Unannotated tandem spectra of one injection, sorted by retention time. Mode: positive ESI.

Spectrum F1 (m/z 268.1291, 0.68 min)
dominant (above 40% of base peak): [136.063]
intermediate (10-40%): [170.908, 169.021, 144.996, 142.068, 137.059, 119.037]
minor (below 10%): [138.065, 124.078, 121.068]

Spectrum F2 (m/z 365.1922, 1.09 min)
dominant (above 40% of base peak): [280.180, 277.090, 227.027, 223.090, 207.104, 205.017, 187.035, 183.098, 111.030, 61.997]

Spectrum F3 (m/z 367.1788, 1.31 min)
dominant (above 40% of base peak): [365.136, 183.100]
intermediate (10-40%): [284.292, 250.230, 243.106, 223.089, 213.055, 209.083, 197.038, 157.086]

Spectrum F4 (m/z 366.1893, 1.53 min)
dominant (above 40% of base peak): [223.096, 209.082, 183.099]
intermediate (10-40%): [233.083, 217.068, 209.123, 207.112, 166.098, 162.156, 56.912]

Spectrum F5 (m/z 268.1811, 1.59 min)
dominant (above 40% of base peak): [266.099, 249.144, 249.074, 236.178, 203.060, 193.092, 157.086, 131.087, 125.981, 121.025]

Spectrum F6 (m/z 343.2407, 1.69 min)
dominant (above 40% of base peak): [183.099]
intermediate (10-40%): [184.101, 105.035]
minor (below 10%): [213.828, 181.079, 177.067, 157.076, 115.000, 106.036, 93.932]

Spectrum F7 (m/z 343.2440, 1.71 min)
dominant (above 40% of base peak): [183.099]
intermediate (10-40%): [184.101, 105.033]
minor (below 10%): [180.032, 162.080, 151.073, 145.010, 115.137, 105.051, 104.055]

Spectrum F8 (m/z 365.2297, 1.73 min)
dominant (above 40% of base peak): [183.100]
intermediate (10-40%): [363.170, 249.105, 245.074, 205.085, 180.197, 172.036, 167.071, 161.101, 127.131]

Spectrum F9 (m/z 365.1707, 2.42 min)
dominant (above 40% of base peak): [363.157, 303.139, 281.039, 243.096, 235.091, 223.096, 195.096, 181.082, 167.067, 129.060]

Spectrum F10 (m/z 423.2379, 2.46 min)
dominant (above 40% of base peak): [225.110, 223.094]
intermediate (10-40%): [337.124, 226.114, 225.077, 224.099, 207.101, 205.086, 143.039, 139.036]

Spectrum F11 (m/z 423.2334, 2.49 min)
dominant (above 40% of base peak): [225.110, 223.094]
intermediate (10-40%): [226.126, 224.097, 209.080, 207.097, 169.088, 160.081, 137.057, 123.040]

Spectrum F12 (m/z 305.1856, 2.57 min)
dominant (above 40% of base peak): [137.060, 122.035]
intermediate (10-40%): [213.091, 181.057, 170.070, 169.059, 153.070, 138.065, 109.063, 94.039]

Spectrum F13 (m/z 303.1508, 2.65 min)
dominant (above 40% of base peak): [137.060]
intermediate (10-40%): [213.091, 181.066, 153.070, 152.061, 141.069, 122.037, 94.039]
minor (below 10%): [198.067, 154.072]

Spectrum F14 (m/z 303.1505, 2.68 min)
dominant (above 40% of base peak): [137.059]
intermediate (10-40%): [181.065, 153.071, 152.065, 122.036, 94.041]
minor (below 10%): [241.094, 210.073, 197.057, 169.064]

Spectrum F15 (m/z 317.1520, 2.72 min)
dominant (above 40% of base peak): [194.059, 182.057, 179.035]
intermediate (10-40%): [197.079, 193.047, 178.060, 166.062, 163.040, 151.043, 133.030]

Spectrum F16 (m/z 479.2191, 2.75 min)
dominant (above 40% of base peak): [209.081, 197.082, 194.058, 185.079, 182.058, 178.062, 170.058, 167.070]
intermediate (10-40%): [251.124, 227.093]

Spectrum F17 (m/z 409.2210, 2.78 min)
dominant (above 40% of base peak): [304.110, 278.158, 260.120, 241.140, 223.087, 219.038, 209.080, 174.107, 149.064, 121.846]

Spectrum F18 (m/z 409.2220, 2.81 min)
dominant (above 40% of base peak): [278.164, 272.048, 237.113, 232.970, 223.085, 221.076, 199.098, 139.081, 136.060, 124.037]

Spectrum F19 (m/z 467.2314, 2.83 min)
dominant (above 40% of base peak): [449.180, 283.153, 281.138, 279.120, 267.119, 265.138, 251.126]
intermediate (10-40%): [253.104, 239.129, 153.040]

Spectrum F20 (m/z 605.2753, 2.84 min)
dominant (above 40% of base peak): [416.223, 409.185, 365.141, 339.142, 325.160, 291.118, 265.147, 259.147, 181.043, 167.069]

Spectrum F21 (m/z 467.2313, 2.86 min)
dominant (above 40% of base peak): [283.151, 281.136]
intermediate (10-40%): [283.182, 279.121, 265.145, 225.071, 209.080, 205.082, 181.053, 50.977]

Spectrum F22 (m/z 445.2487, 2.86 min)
dominant (above 40% of base peak): [265.142]
intermediate (10-40%): [199.111, 193.085, 187.111, 175.075, 159.080, 147.079, 119.084, 111.044, 105.070]

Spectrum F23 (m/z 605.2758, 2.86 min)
dominant (above 40% of base peak): [590.194, 365.148, 358.207, 307.110, 268.977, 265.139, 249.112, 217.097, 205.049, 175.089]

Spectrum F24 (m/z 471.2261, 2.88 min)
dominant (above 40% of base peak): [468.193, 283.151, 234.086]
intermediate (10-40%): [284.156, 283.115, 282.143, 281.137, 265.136, 235.096, 219.064]

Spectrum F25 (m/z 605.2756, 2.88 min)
dominant (above 40% of base peak): [443.171, 397.123, 365.137, 351.146, 307.113, 265.142, 205.044, 175.072, 167.072, 155.068]

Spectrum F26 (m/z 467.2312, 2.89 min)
dominant (above 40% of base peak): [283.148]
intermediate (10-40%): [284.165, 281.133, 279.120, 265.137, 234.090, 189.073, 167.070, 153.125, 135.115]

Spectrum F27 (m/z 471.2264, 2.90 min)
dominant (above 40% of base peak): [283.151, 283.119, 265.137]
intermediate (10-40%): [469.191, 393.124, 284.154, 259.078, 234.081, 219.058, 201.032]

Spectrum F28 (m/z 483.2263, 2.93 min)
dominant (above 40% of base peak): [481.261, 297.163, 283.150, 281.133, 266.140, 265.086, 211.096, 151.040, 149.061, 137.061]

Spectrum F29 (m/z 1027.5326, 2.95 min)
dominant (above 40% of base peak): [265.142]
intermediate (10-40%): [266.146, 249.113, 247.133, 219.101, 199.111, 193.085, 145.101]
minor (below 10%): [250.113, 189.091]

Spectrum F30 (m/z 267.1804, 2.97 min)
dominant (above 40% of base peak): [171.043, 159.081, 144.058, 141.071, 129.069, 128.063, 116.062, 115.054]
intermediate (10-40%): [187.075, 142.074]

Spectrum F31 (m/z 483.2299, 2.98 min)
dominant (above 40% of base peak): [481.259]
intermediate (10-40%): [297.111, 283.148, 281.138, 267.158, 266.099, 265.082, 221.065, 153.060, 137.059]

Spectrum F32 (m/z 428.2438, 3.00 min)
dominant (above 40% of base peak): [184.072]
intermediate (10-40%): [251.123, 189.089, 185.074, 173.094, 166.062, 129.066, 125.000, 117.068, 104.107]

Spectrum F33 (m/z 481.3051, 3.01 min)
dominant (above 40% of base peak): [137.060]
intermediate (10-40%): [297.112, 285.110, 281.134, 267.158, 239.070, 237.089, 225.115, 184.072, 182.071]

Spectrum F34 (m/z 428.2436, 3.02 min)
dominant (above 40% of base peak): [184.075]
intermediate (10-40%): [251.124, 245.141, 227.123, 166.066, 125.000, 104.105]
minor (below 10%): [410.205, 233.115, 98.986]

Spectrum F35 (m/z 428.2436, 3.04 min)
dominant (above 40% of base peak): [184.073]
intermediate (10-40%): [267.152, 233.117, 201.089, 189.087, 183.105, 173.095, 135.080, 121.063, 115.052]

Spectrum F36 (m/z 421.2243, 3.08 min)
dominant (above 40% of base peak): [290.160, 249.113, 167.068, 159.075]
intermediate (10-40%): [291.166, 187.080, 174.075, 173.059, 157.067, 117.071]

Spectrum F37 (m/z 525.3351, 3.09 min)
dominant (above 40% of base peak): [281.137, 267.157, 219.099, 189.088, 181.051]
intermediate (10-40%): [308.152, 283.151, 269.137, 268.157, 267.117]

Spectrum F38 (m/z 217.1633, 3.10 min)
dominant (above 40% of base peak): [174.068, 173.058, 158.072, 157.063, 145.065, 131.050, 129.068, 128.063, 115.053, 103.053]

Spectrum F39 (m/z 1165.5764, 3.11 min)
dominant (above 40% of base peak): [249.112]
intermediate (10-40%): [267.122, 250.114]
minor (below 10%): [268.126, 251.126, 219.100]

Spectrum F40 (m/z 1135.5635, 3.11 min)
dominant (above 40% of base peak): [249.112]
intermediate (10-40%): [267.123, 250.116, 219.102]
minor (below 10%): [251.129]

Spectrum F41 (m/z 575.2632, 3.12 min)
dominant (above 40% of base peak): [417.152, 371.114, 323.148, 287.052, 245.039, 233.083, 213.046, 181.047, 173.059, 167.071]

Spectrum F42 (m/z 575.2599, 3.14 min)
dominant (above 40% of base peak): [293.137, 287.054, 267.097, 263.131, 249.111, 233.078, 181.051, 173.060, 167.071, 138.027]

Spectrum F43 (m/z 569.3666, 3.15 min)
dominant (above 40% of base peak): [323.148, 309.162, 249.113, 181.048, 123.044]
intermediate (10-40%): [309.122, 307.151, 267.154, 229.135, 159.078]

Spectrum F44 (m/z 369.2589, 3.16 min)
dominant (above 40% of base peak): [367.209, 351.213]
intermediate (10-40%): [367.176, 352.217, 311.134, 236.150, 223.136, 183.081, 177.053, 175.038]

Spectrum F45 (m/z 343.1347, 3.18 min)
dominant (above 40% of base peak): [181.048]
intermediate (10-40%): [341.193, 182.051, 153.055, 140.046, 130.086, 123.008, 119.056, 110.033, 105.032]

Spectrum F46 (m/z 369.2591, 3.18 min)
dominant (above 40% of base peak): [367.209, 351.215, 218.129, 148.049]
intermediate (10-40%): [236.140, 219.126, 209.077, 175.074, 149.059, 136.052]

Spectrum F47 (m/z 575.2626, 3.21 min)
dominant (above 40% of base peak): [291.119, 233.082, 181.051, 167.071]
intermediate (10-40%): [417.158, 387.144, 335.154, 314.170, 307.154, 267.157]

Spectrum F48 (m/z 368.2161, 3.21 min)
dominant (above 40% of base peak): [351.212, 236.139, 218.128, 148.049]
intermediate (10-40%): [176.077, 167.069, 149.057, 145.067, 136.051, 61.913]

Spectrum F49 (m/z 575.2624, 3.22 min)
dominant (above 40% of base peak): [417.160, 335.156, 307.151, 181.050, 167.070]
intermediate (10-40%): [387.143, 291.123, 267.152, 173.058, 153.060]

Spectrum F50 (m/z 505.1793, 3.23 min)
dominant (above 40% of base peak): [267.155, 265.100, 177.165]
intermediate (10-40%): [265.145, 209.151, 195.176, 181.051, 137.131, 121.100, 107.085]

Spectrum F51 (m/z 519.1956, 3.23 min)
dominant (above 40% of base peak): [267.159]
intermediate (10-40%): [519.199, 313.129, 294.116, 265.141, 260.147, 249.108, 181.050, 175.075, 152.045]

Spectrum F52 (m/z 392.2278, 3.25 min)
dominant (above 40% of base peak): [260.151]
intermediate (10-40%): [261.155, 189.071, 177.091, 172.062, 167.071, 160.062, 137.061]
minor (below 10%): [181.053, 123.046]

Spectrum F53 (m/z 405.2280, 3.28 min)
dominant (above 40% of base peak): [167.071]
intermediate (10-40%): [257.122, 179.071, 163.079, 151.037, 147.072, 131.048, 125.094, 124.053, 107.048]

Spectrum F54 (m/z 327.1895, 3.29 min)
dominant (above 40% of base peak): [163.076, 137.059, 122.036, 103.055]
intermediate (10-40%): [325.226, 151.073, 133.066, 107.048, 94.042, 91.055]

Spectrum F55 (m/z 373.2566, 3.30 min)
dominant (above 40% of base peak): [209.153, 165.128, 137.099, 133.102]
intermediate (10-40%): [193.160, 191.143, 175.149, 151.114, 121.102, 105.070]

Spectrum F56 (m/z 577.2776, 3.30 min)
dominant (above 40% of base peak): [575.216, 446.186, 337.167, 335.168, 335.156, 307.151, 287.056, 267.155, 181.053, 167.071]

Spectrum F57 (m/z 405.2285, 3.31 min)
dominant (above 40% of base peak): [167.070]
intermediate (10-40%): [391.225, 191.085, 168.075, 161.067, 152.046, 151.038, 147.047, 123.042, 103.056]

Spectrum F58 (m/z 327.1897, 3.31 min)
dominant (above 40% of base peak): [137.061, 122.037]
intermediate (10-40%): [263.113, 145.071, 133.066, 131.048, 117.068, 105.069, 103.057, 102.044]

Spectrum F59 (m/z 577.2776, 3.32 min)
dominant (above 40% of base peak): [575.202, 562.196, 339.175, 337.120, 307.152, 287.056, 267.157, 185.121, 168.078, 123.076]

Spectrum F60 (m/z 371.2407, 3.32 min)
dominant (above 40% of base peak): [209.154, 191.142, 165.128, 137.096, 135.079, 133.101, 121.101, 107.086]
intermediate (10-40%): [151.109, 122.074]

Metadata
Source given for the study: LapTop
Mass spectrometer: maXis
Study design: 47 runs from 96-well plate positions, measured on a maXis instrument.
Data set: LapTop v2
Accession: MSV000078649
